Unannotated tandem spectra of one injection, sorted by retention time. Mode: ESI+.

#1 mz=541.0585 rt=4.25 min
-----
507.5063,100%
498.4997,100%
442.4900,98%
451.4985,84%
424.4811,64%
498.9969,58%
480.4890,52%
489.4930,50%
481.4822,43%
480.9948,33%
508.0079,30%
521.0099,27%
402.9987,27%
429.8109,26%
-----

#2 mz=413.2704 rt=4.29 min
-----
370.8854,100%
352.8670,75%
334.8657,71%
310.9333,59%
318.9179,38%
276.9058,38%
308.2434,37%
355.8695,37%
194.9127,34%
202.0821,33%
368.8961,32%
298.2040,31%
388.9090,31%
400.8721,31%
-----

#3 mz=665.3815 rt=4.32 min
-----
173.1287,100%
201.1237,48%
591.3621,34%
229.1230,33%
428.3046,33%
366.7071,31%
537.7134,30%
540.3333,30%
568.7457,27%
438.3067,26%
288.1575,26%
535.2242,26%
202.1285,25%
546.3779,25%
-----

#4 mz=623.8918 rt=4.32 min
-----
622.0377,100%
187.1464,24%
188.1496,11%
302.1738,9%
247.1184,8%
101.0687,8%
248.1246,7%
204.0730,7%
488.7618,7%
354.6917,6%
565.8730,6%
173.1350,6%
526.2060,6%
607.8152,6%
-----

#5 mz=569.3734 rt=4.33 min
-----
229.1568,100%
242.1558,37%
201.1226,35%
456.3216,29%
342.2037,25%
455.3052,24%
440.3271,23%
555.3919,22%
229.1198,22%
507.4980,19%
230.1596,19%
215.1425,18%
341.2566,16%
359.2326,15%
-----

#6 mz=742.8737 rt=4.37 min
-----
625.7266,100%
580.9369,85%
626.8074,67%
448.2582,65%
528.8251,62%
373.1953,60%
596.1938,60%
712.4438,59%
597.2925,57%
734.1794,55%
649.7390,54%
505.3302,52%
608.7773,50%
553.1020,49%
-----

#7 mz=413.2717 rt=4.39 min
-----
316.8493,100%
370.8846,96%
310.9146,88%
368.8934,78%
281.8556,74%
297.9154,69%
289.9112,68%
338.2451,67%
246.8848,65%
262.8806,63%
299.9008,63%
340.3750,57%
328.8344,56%
169.0791,54%
-----

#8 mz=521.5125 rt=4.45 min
-----
442.4904,100%
507.5088,89%
451.4988,86%
422.0359,79%
424.9848,62%
498.4988,62%
404.4935,61%
457.4568,60%
423.4845,59%
395.4825,58%
517.8032,57%
388.8553,56%
405.9846,54%
500.7906,54%
-----

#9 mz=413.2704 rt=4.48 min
-----
370.8864,100%
256.8929,57%
334.8712,46%
388.8918,40%
249.9053,34%
316.8601,33%
319.1454,31%
333.2346,31%
261.9167,30%
303.9398,30%
352.8725,30%
371.8619,30%
301.1497,29%
143.0199,29%
-----

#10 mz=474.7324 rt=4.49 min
-----
474.7337,100%
418.1889,84%
418.6932,50%
346.6635,45%
409.6823,29%
353.8413,27%
346.1734,26%
294.9857,25%
345.6837,24%
369.6620,24%
356.1700,23%
347.1618,23%
411.1862,23%
332.9368,22%
-----

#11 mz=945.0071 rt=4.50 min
-----
945.0072,100%
940.5320,52%
687.0748,50%
809.6491,50%
776.2278,49%
676.6811,47%
204.0872,44%
234.1053,41%
740.1448,40%
803.7309,40%
817.1982,37%
282.1798,36%
774.6982,35%
143.1222,35%
-----

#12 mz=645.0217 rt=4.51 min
-----
645.0210,100%
532.7592,63%
116.0756,62%
602.0002,60%
511.8560,58%
143.0794,55%
472.0611,53%
472.3293,53%
513.8346,48%
559.8342,47%
446.3514,45%
527.8508,42%
207.1149,41%
552.8025,40%
-----

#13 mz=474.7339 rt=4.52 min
-----
474.7297,100%
418.1906,62%
346.6622,45%
448.2498,33%
413.2686,29%
317.1788,29%
415.8686,27%
362.2541,26%
375.8722,25%
387.1527,25%
347.1630,25%
354.8191,25%
466.2331,24%
433.8557,22%
-----

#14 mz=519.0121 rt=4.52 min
-----
498.4937,100%
442.4968,79%
501.8199,68%
462.8958,63%
507.5020,62%
388.8954,61%
464.0227,60%
364.9370,59%
130.1700,58%
400.3542,58%
252.9886,57%
443.8196,56%
424.4721,55%
413.3116,54%
-----

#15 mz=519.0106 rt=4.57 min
-----
433.9717,100%
424.4831,84%
480.4917,82%
498.5072,72%
339.8612,68%
352.0541,67%
372.6573,63%
370.8806,59%
451.4782,57%
451.5050,57%
487.8263,57%
422.2486,54%
419.8596,53%
435.7522,53%
-----

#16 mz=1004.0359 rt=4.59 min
-----
944.0042,100%
998.5782,33%
486.2627,25%
337.2795,23%
845.4521,23%
945.0025,22%
453.8543,21%
120.0872,20%
756.8275,19%
891.3455,19%
135.0005,19%
512.1803,19%
839.1736,18%
944.1182,18%
-----

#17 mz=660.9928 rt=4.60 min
-----
529.2737,100%
340.8415,66%
518.7546,66%
568.7979,66%
314.6955,65%
265.1151,60%
285.1545,59%
505.5360,59%
452.2997,58%
430.8596,56%
411.8442,54%
546.9828,54%
420.3409,52%
198.1266,48%
-----

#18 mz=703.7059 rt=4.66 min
-----
644.0195,100%
645.0288,39%
300.2248,37%
203.1387,36%
624.9254,34%
243.1341,33%
349.1528,31%
548.1145,30%
554.3852,29%
230.1152,28%
120.0828,28%
574.8180,28%
609.8138,28%
660.3820,27%
-----

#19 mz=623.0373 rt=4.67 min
-----
623.0392,100%
540.0124,80%
518.7274,69%
233.0773,57%
356.6584,57%
367.8895,54%
350.8863,48%
447.9254,47%
309.1735,46%
214.9233,45%
132.9503,43%
558.0274,43%
233.1289,42%
353.9703,42%
-----

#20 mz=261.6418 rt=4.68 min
-----
254.9629,100%
143.9980,81%
236.9474,78%
218.9361,78%
160.9885,40%
200.9290,38%
219.9394,33%
222.9385,32%
162.9380,30%
166.9303,29%
115.9727,28%
133.9780,28%
204.8926,28%
230.9310,28%
-----

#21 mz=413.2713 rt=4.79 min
-----
370.8899,100%
352.8690,65%
317.8520,64%
310.9199,58%
328.8171,57%
338.3988,57%
366.8748,57%
334.8619,52%
272.8112,51%
260.9449,50%
350.8835,50%
299.9111,49%
310.3750,49%
368.8915,49%
-----

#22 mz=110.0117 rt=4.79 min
-----
97.9322,100%
98.9649,84%
-----

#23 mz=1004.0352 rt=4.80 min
-----
944.0015,100%
945.0033,47%
849.6469,29%
362.9438,28%
824.1196,24%
656.3404,23%
755.1749,23%
199.1898,23%
315.1688,22%
213.1588,22%
917.7230,22%
204.0957,21%
867.6902,21%
887.6714,20%
-----

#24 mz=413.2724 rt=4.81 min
-----
334.8649,100%
370.8874,66%
368.8912,44%
326.0190,43%
286.8425,39%
310.9190,39%
214.9262,36%
309.3415,36%
357.8810,35%
351.8185,34%
354.8981,34%
384.8770,34%
327.0620,34%
381.3478,34%
-----

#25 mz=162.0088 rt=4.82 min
-----
133.9826,100%
115.9706,64%
116.9335,55%
98.9887,47%
107.0510,46%
154.9556,39%
107.0798,39%
124.9717,37%
142.9891,35%
88.9543,34%
134.0978,33%
124.9482,33%
140.0359,33%
152.9510,32%
-----

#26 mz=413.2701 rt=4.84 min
-----
370.8902,100%
368.9014,57%
332.8662,47%
288.8989,42%
316.8472,40%
292.9125,39%
334.8592,33%
349.8805,33%
245.8727,33%
367.9658,31%
327.8795,30%
300.3352,30%
352.9584,30%
325.8645,29%
-----

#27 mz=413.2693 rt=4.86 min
-----
370.8853,100%
336.9068,79%
334.8639,72%
371.8851,68%
316.8565,56%
274.9058,54%
293.9107,54%
291.8731,52%
352.8964,50%
313.8664,49%
352.8721,49%
328.9290,48%
353.8863,48%
212.9241,47%
-----

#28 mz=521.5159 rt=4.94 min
-----
451.4955,100%
498.4940,54%
499.0018,40%
443.1952,37%
452.9221,37%
508.0136,37%
424.4777,36%
386.4733,36%
432.8282,33%
380.4350,33%
397.8772,33%
406.3858,33%
429.3201,33%
442.8349,33%
-----

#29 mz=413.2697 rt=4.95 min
-----
316.8558,100%
334.8620,74%
370.8820,58%
350.8755,53%
292.9109,47%
391.8621,47%
303.8357,43%
352.8741,42%
362.3222,42%
371.8816,42%
320.8686,41%
255.8965,41%
330.8195,40%
361.2699,37%
-----

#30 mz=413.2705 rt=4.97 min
-----
370.8850,100%
274.9007,55%
292.8964,48%
372.8948,47%
310.9071,40%
282.8622,37%
310.3858,36%
334.8585,36%
385.7951,35%
390.9959,35%
221.9323,34%
275.8933,33%
368.3668,31%
189.0339,30%
-----

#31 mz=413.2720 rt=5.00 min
-----
350.8757,100%
316.8517,91%
352.8787,64%
371.8904,60%
191.0862,54%
370.8857,54%
319.9032,48%
261.9135,48%
332.9005,46%
386.8943,46%
141.9722,44%
353.8728,43%
215.9574,42%
303.8531,42%
-----

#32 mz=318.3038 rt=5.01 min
-----
132.1037,100%
318.2997,97%
150.1136,69%
274.2772,63%
267.9190,49%
278.9031,39%
106.0834,39%
296.9139,38%
222.9474,28%
134.9473,27%
204.8784,27%
152.9594,26%
249.0817,26%
133.1069,25%
-----

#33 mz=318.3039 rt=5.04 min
-----
318.3026,100%
150.1133,64%
253.0867,52%
271.9178,50%
267.9097,49%
146.9498,47%
230.9292,47%
258.9074,47%
240.9037,46%
259.9268,45%
194.9182,44%
291.3226,44%
297.9147,44%
193.0168,43%
-----

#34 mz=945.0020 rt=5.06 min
-----
945.0048,100%
783.6367,59%
115.0871,53%
321.1146,50%
247.0850,45%
796.2275,44%
560.3146,43%
132.0889,40%
777.8644,38%
244.1313,37%
779.3194,37%
366.1432,34%
223.1703,34%
788.7034,34%
-----

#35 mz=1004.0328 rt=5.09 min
-----
943.9939,100%
733.1660,23%
879.9622,21%
186.0821,17%
197.1334,17%
735.6631,16%
761.2632,16%
205.0750,15%
190.0532,15%
843.6880,15%
944.9882,14%
711.7162,14%
700.7524,13%
204.0858,13%
-----

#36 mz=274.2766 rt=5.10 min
-----
274.2798,100%
216.9492,76%
134.9421,75%
192.9467,69%
234.9527,68%
152.9562,67%
248.9457,60%
256.2640,58%
194.9127,54%
232.9266,51%
242.9014,49%
249.9462,48%
261.9313,48%
146.1307,47%
-----

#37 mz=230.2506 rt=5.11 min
-----
176.9397,100%
164.9309,58%
170.9631,48%
173.9280,46%
212.9193,45%
113.0402,43%
175.8876,43%
191.9406,43%
158.9338,41%
130.9295,35%
132.9755,35%
202.9629,35%
101.9570,34%
166.9380,34%
-----

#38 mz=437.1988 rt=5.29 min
-----
437.1964,100%
384.8848,49%
201.0508,40%
293.8588,40%
298.9124,39%
342.8506,39%
361.3115,39%
302.8721,38%
378.8452,38%
349.8991,37%
244.9498,37%
359.8603,37%
243.8702,36%
364.9447,36%
-----

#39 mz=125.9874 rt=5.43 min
-----
110.9782,100%
116.9263,76%
-----

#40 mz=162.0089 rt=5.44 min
-----
88.9524,100%
133.9808,69%
131.0616,55%
134.0379,50%
135.1230,49%
142.9865,48%
125.0444,44%
140.9662,43%
97.9578,41%
124.9754,41%
152.9520,40%
158.9740,36%
146.0874,35%
149.1267,33%
-----

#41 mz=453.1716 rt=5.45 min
-----
374.8680,100%
188.9053,61%
393.8502,60%
230.9280,55%
401.8587,55%
349.3483,53%
349.9363,51%
360.3739,51%
413.8742,51%
371.8893,49%
332.9223,48%
376.8142,48%
348.8575,47%
366.8519,47%
-----

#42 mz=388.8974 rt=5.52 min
-----
331.1344,100%
332.1352,28%
275.0724,28%
175.0196,26%
149.0259,20%
387.1978,18%
231.0832,17%
309.2155,15%
276.0698,14%
387.2898,14%
147.1212,14%
292.8634,14%
289.9180,13%
349.8767,13%
-----

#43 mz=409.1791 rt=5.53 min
-----
409.1840,100%
370.8828,68%
332.8740,55%
341.2436,46%
268.8710,34%
297.8948,34%
322.9932,34%
310.9196,33%
334.8650,30%
201.9548,30%
265.8642,30%
174.9545,29%
296.8858,29%
331.2069,29%
-----

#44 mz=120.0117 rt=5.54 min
-----
106.0651,100%
116.9306,47%
107.0984,42%
73.8070,5%
-----

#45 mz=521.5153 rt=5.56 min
-----
442.4993,100%
507.5145,82%
480.4927,78%
498.4989,55%
451.5053,47%
425.0053,43%
429.3572,42%
519.0040,39%
443.0234,38%
386.4677,38%
411.8685,38%
404.4863,36%
499.0196,36%
423.3453,34%
-----

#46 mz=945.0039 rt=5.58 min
-----
944.9941,100%
635.3867,64%
296.1798,60%
599.2933,56%
792.1445,55%
676.4378,52%
738.6729,52%
778.7861,50%
273.1104,41%
602.8698,41%
630.2951,40%
277.1509,39%
481.4735,38%
766.6926,35%
-----

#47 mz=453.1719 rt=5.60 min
-----
453.1743,100%
370.8797,65%
349.8544,64%
393.0252,58%
262.0294,57%
237.9579,49%
348.8687,49%
432.8669,49%
414.8506,48%
136.0105,46%
337.9304,46%
386.8904,46%
324.2403,44%
276.9114,43%
-----

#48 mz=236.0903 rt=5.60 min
-----
135.0808,100%
155.0085,70%
119.0838,69%
155.9231,61%
143.0365,59%
147.0409,54%
198.9567,50%
173.9320,50%
133.9826,49%
198.9118,49%
177.9126,48%
165.0380,46%
168.9238,46%
184.9396,46%
-----

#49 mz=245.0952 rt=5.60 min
-----
107.0867,100%
135.0817,81%
230.9300,58%
110.9748,56%
209.0556,56%
158.9976,54%
140.9834,46%
214.9233,42%
191.0385,41%
173.0150,40%
161.0219,37%
98.9769,34%
87.0166,34%
101.0087,30%
-----

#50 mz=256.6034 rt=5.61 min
-----
135.0814,100%
124.9904,41%
119.0863,40%
216.9296,37%
107.0867,36%
236.9469,33%
136.0841,28%
131.0269,26%
222.9306,24%
87.0203,23%
196.9183,23%
223.9232,22%
181.0736,21%
199.0325,21%
-----

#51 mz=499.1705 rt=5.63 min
-----
437.1946,100%
144.0165,30%
277.0764,29%
438.1945,29%
399.9919,28%
275.0543,27%
371.8125,26%
446.8898,25%
254.1421,24%
259.0644,24%
325.1034,23%
437.2491,23%
287.8884,22%
124.9910,22%
-----

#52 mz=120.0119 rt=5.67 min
-----
106.0670,100%
107.0695,84%
92.0612,48%
116.9306,21%
-----

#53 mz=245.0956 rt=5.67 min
-----
203.1401,100%
135.0824,85%
107.0873,77%
198.1323,65%
185.9111,61%
181.0748,57%
183.9517,55%
136.0082,54%
158.0444,53%
150.0419,52%
194.9210,52%
203.9138,50%
120.0875,49%
160.9852,49%
-----

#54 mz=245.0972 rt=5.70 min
-----
232.9254,100%
221.9218,56%
202.0368,51%
170.0769,49%
212.9235,48%
194.9155,42%
101.9469,42%
142.9747,42%
207.9034,41%
134.9393,40%
191.9372,40%
160.0473,39%
169.9783,38%
155.0018,38%
-----

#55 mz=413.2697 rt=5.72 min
-----
370.8846,100%
316.8477,98%
334.8664,52%
371.8938,51%
351.8899,49%
302.8790,46%
352.8806,44%
292.9083,42%
325.8610,41%
198.9174,40%
324.9455,39%
281.8222,38%
301.1497,37%
306.9101,36%
-----

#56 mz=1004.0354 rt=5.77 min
-----
943.9926,100%
744.1190,44%
872.0455,44%
795.6773,40%
446.2422,38%
295.1258,38%
919.6292,37%
945.0054,34%
692.3328,33%
740.4536,32%
831.1389,32%
849.5599,32%
927.8069,32%
233.1654,30%
-----

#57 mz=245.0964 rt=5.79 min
-----
135.0801,100%
107.0865,58%
154.9993,52%
173.9582,48%
102.0153,44%
189.1488,44%
179.9624,38%
123.0296,37%
191.9510,37%
169.0506,35%
132.0500,34%
138.0303,33%
230.9280,33%
231.9366,33%
-----

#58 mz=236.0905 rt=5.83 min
-----
200.9283,100%
170.9648,57%
157.9243,53%
135.0821,51%
171.9716,50%
142.0434,48%
158.9915,48%
159.0693,48%
230.9643,48%
210.9505,46%
114.0332,45%
143.9807,45%
184.9815,45%
145.0166,45%
-----

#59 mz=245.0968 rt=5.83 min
-----
135.0821,100%
203.9164,45%
230.9294,43%
124.9910,41%
140.9851,41%
107.0894,40%
110.9740,35%
239.9360,35%
191.0394,30%
150.0493,27%
115.0316,27%
142.0457,26%
97.9893,26%
126.0300,26%
-----

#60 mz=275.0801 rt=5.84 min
-----
169.0515,100%
135.0812,93%
180.9463,73%
158.9966,55%
234.9546,55%
160.0447,53%
212.9470,52%
152.9462,49%
230.9583,43%
99.9861,42%
107.0884,42%
252.9633,41%
255.0948,40%
122.0338,40%
-----

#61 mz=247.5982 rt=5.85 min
-----
135.0797,100%
107.0867,49%
110.9741,45%
98.9763,41%
136.9932,34%
128.9876,22%
155.0019,22%
185.0167,21%
209.0483,21%
158.9956,20%
123.0362,18%
178.0586,18%
140.0508,16%
181.0756,15%
-----

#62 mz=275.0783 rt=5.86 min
-----
135.0818,100%
169.0565,96%
140.9853,93%
152.9528,89%
222.9890,88%
128.9858,82%
120.0348,66%
237.9609,62%
98.9757,61%
164.9281,59%
132.9595,55%
236.9408,55%
131.0001,54%
230.9248,54%
-----

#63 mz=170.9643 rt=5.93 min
-----
134.9444,100%
116.9317,84%
90.0444,42%
104.0089,39%
124.9732,38%
116.9521,37%
114.0901,34%
152.9520,32%
133.0765,29%
121.9701,28%
169.0506,27%
134.0103,22%
134.0587,15%
92.0020,4%
-----

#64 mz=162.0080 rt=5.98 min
-----
142.9866,100%
138.9508,77%
140.0367,56%
124.9776,52%
146.0852,52%
115.9686,52%
106.9646,48%
88.9558,47%
156.9654,46%
107.0531,41%
119.0730,39%
132.0706,38%
118.0631,33%
134.9461,33%
-----

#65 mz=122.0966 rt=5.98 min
-----
106.0668,100%
103.0551,46%
122.0954,39%
103.9562,35%
116.9327,16%
-----

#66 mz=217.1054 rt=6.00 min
-----
212.9161,100%
200.9520,63%
140.9614,58%
199.9996,56%
191.9427,54%
194.9071,50%
214.9641,49%
187.0934,44%
210.8782,44%
199.0775,42%
116.9336,40%
173.9267,40%
138.9534,36%
170.9631,36%
-----

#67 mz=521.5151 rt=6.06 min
-----
184.0740,100%
104.1097,91%
185.0817,74%
451.4959,61%
454.2063,53%
404.8386,49%
419.0118,49%
427.9275,43%
498.5022,43%
510.7400,42%
458.8242,41%
425.8098,41%
408.8891,39%
474.8066,38%
-----

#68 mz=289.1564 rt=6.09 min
-----
136.9329,100%
133.0421,59%
184.9491,59%
227.9256,59%
110.0722,54%
143.9998,53%
230.9341,53%
157.1001,51%
239.9175,49%
232.9254,46%
262.7226,46%
173.9398,45%
223.0306,45%
228.9242,45%
-----

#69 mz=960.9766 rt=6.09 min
-----
796.6376,100%
185.0573,87%
958.2415,85%
262.1197,79%
593.3205,74%
916.7104,72%
808.1208,57%
812.5057,56%
960.9706,54%
816.7261,49%
107.9714,44%
832.6773,31%
716.4388,29%
204.1327,22%
-----

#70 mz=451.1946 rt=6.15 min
-----
405.1611,100%
423.1783,48%
369.1429,32%
406.1654,26%
191.1109,24%
352.8874,23%
358.8643,23%
308.8587,22%
292.9077,21%
346.3752,21%
369.8733,21%
385.8654,21%
157.9768,20%
301.1462,20%
-----

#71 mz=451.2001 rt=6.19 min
-----
313.2751,100%
413.2591,31%
341.2409,29%
405.1643,28%
352.8823,28%
369.1395,23%
367.8628,22%
423.1716,21%
405.2071,21%
328.3951,20%
372.8379,20%
351.1287,20%
371.7665,19%
391.2478,19%
-----

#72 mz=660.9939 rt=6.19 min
-----
483.5106,100%
517.4455,55%
335.1192,51%
570.7741,50%
515.2883,47%
296.9853,46%
614.1711,46%
249.1163,45%
544.3036,43%
530.7950,42%
486.8159,41%
392.8950,39%
500.3498,39%
328.1859,37%
-----

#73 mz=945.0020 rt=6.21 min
-----
945.0017,100%
520.5693,74%
567.2563,68%
830.3301,65%
709.2124,63%
753.6826,57%
826.6525,57%
442.2739,56%
847.6583,54%
849.6215,49%
305.0824,48%
444.9650,48%
792.6487,45%
768.6777,40%
-----

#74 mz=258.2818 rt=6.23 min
-----
200.9271,100%
236.9494,68%
234.9430,67%
252.9492,65%
198.9178,56%
136.9330,55%
216.9290,50%
218.9365,49%
254.9594,48%
147.9140,28%
199.0634,26%
221.9293,26%
164.9281,25%
188.9135,25%
-----

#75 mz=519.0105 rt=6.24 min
-----
498.4985,100%
478.3300,46%
507.4997,44%
442.4969,41%
468.1646,40%
403.2944,39%
155.1777,38%
370.8384,38%
433.4832,38%
492.8237,36%
519.0131,36%
424.4762,35%
465.7949,34%
441.8806,33%
-----

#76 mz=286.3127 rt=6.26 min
-----
180.9536,100%
104.1077,88%
184.0764,79%
136.9266,64%
162.9482,64%
130.0224,55%
270.9211,53%
118.9242,50%
160.9322,49%
220.9491,46%
186.9056,45%
112.9894,44%
228.9814,43%
252.9158,42%
-----

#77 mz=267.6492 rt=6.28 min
-----
184.0768,100%
104.1058,56%
231.9362,32%
238.1145,31%
135.9038,30%
230.9280,29%
237.9364,29%
158.0426,28%
221.8522,28%
192.9560,27%
239.9344,27%
236.9428,26%
116.9650,26%
165.0329,24%
-----

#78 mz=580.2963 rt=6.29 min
-----
104.1074,100%
516.7983,65%
400.2029,64%
198.9736,62%
383.3207,58%
271.0914,55%
419.3215,55%
449.2154,54%
180.0826,52%
366.8748,52%
455.2758,51%
459.3488,50%
577.8892,50%
308.9146,48%
-----

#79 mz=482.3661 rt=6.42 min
-----
104.1081,100%
184.0769,51%
482.3624,39%
144.0523,18%
276.8859,17%
141.0513,16%
142.0291,15%
474.8673,15%
185.0790,14%
341.3230,13%
124.9986,13%
316.8528,13%
336.3591,13%
388.8737,13%
-----

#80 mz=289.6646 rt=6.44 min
-----
198.9960,100%
139.0329,96%
260.1418,96%
149.0393,94%
246.9286,91%
238.9167,84%
242.9201,84%
224.9040,82%
160.9903,81%
243.9199,81%
195.9254,78%
206.9202,78%
211.9576,77%
184.0759,76%
-----

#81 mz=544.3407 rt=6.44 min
-----
485.2672,100%
104.1070,34%
486.2859,28%
424.4814,22%
451.5170,22%
146.9834,21%
499.0418,20%
363.7974,19%
456.8186,19%
368.9767,19%
432.4846,18%
478.3649,18%
125.0978,17%
181.0293,17%
-----

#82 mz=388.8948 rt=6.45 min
-----
149.0267,100%
239.9329,34%
331.2504,34%
254.9264,32%
368.8889,31%
325.9292,30%
366.8862,30%
109.1118,30%
188.9819,30%
333.2565,29%
258.8850,29%
334.8970,29%
345.3721,29%
327.8818,28%
-----

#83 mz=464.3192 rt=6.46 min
-----
292.3044,100%
464.3236,83%
310.3144,82%
401.1638,73%
442.1934,58%
430.8596,54%
446.3135,53%
394.9134,48%
339.2817,44%
370.8864,44%
399.8367,44%
282.8823,44%
360.2682,40%
383.1621,39%
-----

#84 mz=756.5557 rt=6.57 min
-----
184.0750,100%
625.7502,36%
573.5109,34%
697.4774,32%
610.0695,28%
756.5522,28%
684.4482,23%
120.9699,23%
648.7148,22%
720.6853,22%
595.8343,21%
338.2854,21%
574.8371,20%
754.5406,19%
-----

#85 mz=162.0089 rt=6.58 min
-----
133.9809,100%
105.0466,66%
115.9684,52%
131.0730,52%
88.9505,51%
134.0771,49%
155.9994,49%
156.9604,48%
124.9704,47%
142.9818,41%
97.9574,40%
135.0998,38%
118.0631,34%
101.9530,32%
-----

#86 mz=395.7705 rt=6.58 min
-----
393.2067,100%
368.2064,80%
346.8791,78%
282.8656,75%
359.8738,75%
292.9213,69%
185.0952,67%
265.1151,67%
336.8958,64%
282.8957,63%
313.3659,62%
150.0224,60%
300.2869,60%
104.1084,56%
-----

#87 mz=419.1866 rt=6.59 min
-----
419.1920,100%
340.2282,87%
321.8997,63%
140.9189,55%
360.3664,55%
339.2207,54%
341.3929,53%
389.8688,53%
370.2332,51%
329.3334,50%
320.9078,49%
111.1166,48%
340.9150,48%
241.1151,47%
-----

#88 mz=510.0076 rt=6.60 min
-----
508.3813,100%
339.3004,89%
104.1065,49%
429.8357,42%
321.8461,37%
400.8442,34%
372.7726,33%
140.0673,33%
166.0931,32%
117.0942,31%
241.1151,29%
308.9951,29%
477.8123,29%
142.1572,28%
-----

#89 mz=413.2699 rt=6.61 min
-----
368.8887,100%
370.8903,65%
327.0224,37%
388.8993,37%
316.8542,36%
364.3670,33%
350.8722,33%
254.8787,31%
290.9049,31%
125.0911,30%
334.8685,30%
280.8975,29%
331.8846,29%
372.8917,29%
-----

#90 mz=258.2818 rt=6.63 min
-----
236.9482,100%
200.9250,48%
199.9133,47%
216.9324,38%
116.9650,31%
198.9209,29%
175.9536,28%
210.9303,27%
230.9359,27%
241.0038,26%
254.8946,26%
234.9479,26%
218.9351,25%
160.0271,25%
-----

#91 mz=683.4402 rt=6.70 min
-----
683.4411,100%
548.7903,20%
555.7778,17%
239.9668,17%
666.3865,16%
557.9570,16%
155.1059,15%
550.8483,15%
601.5170,15%
526.7859,13%
140.1474,12%
414.2630,12%
135.0028,12%
521.3098,12%
-----

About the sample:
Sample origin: Homo sapiens
MS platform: maXis
Extract: ethyl acetate then methanol
Material: sputum
Clinical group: cystic fibrosis
Method: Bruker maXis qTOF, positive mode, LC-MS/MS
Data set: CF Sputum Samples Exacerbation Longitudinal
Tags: cystic fibrosis, sputum
MassIVE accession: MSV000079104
